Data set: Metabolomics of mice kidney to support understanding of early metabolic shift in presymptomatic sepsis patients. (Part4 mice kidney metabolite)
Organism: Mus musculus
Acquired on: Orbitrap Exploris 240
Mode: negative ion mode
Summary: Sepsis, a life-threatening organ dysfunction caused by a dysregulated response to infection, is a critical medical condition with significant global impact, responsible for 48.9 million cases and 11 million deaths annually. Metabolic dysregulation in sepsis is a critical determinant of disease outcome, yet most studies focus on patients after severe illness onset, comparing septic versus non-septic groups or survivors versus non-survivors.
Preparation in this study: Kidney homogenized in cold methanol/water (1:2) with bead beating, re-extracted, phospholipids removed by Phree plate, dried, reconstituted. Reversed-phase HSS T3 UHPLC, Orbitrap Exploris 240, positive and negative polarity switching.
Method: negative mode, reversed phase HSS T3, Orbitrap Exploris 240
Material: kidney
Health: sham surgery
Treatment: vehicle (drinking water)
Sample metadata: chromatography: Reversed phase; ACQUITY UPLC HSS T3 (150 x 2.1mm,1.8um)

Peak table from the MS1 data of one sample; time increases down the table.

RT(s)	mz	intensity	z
424	182.989	6.8e4	-
424	380.196	6.2e4	-
424	405.214	3.0e5	1
424	463.220	1.9e5	1
424	398.172	1.4e5	-
424	392.183	1.2e5	-
424	353.034	9.1e4	-
424	285.080	8.0e4	-
424	490.267	7.8e4	-
424	241.108	7.1e4	-
424	603.362	6.5e4	-
425	555.302	1.9e5	1
425	755.394	1.6e5	-
425	348.193	1.4e5	-
425	417.214	9.1e4	-
425	114.673	7.6e4	-
426	836.410	5.0e5	2
426	144.045	4.5e5	1
426	91.714	3.6e5	-
426	91.770	3.2e5	-
426	852.377	2.4e5	2
426	91.826	1.5e5	-
426	638.333	1.0e5	-
426	470.298	1.0e5	-
426	255.087	9.8e4	-
426	230.986	9.3e4	-
426	656.399	9.2e4	1
426	648.362	8.7e4	1
426	754.912	8.6e4	-
426	233.060	8.5e4	-
426	847.902	8.2e4	-
426	406.198	8.2e4	-
426	516.305	7.9e4	-
426	716.350	7.8e4	-
426	732.356	6.5e4	2
426	855.877	6.4e4	2
426	506.245	6.3e4	1
426	506.275	6.2e4	-
426	493.267	4.7e5	1
426	483.238	3.5e5	1
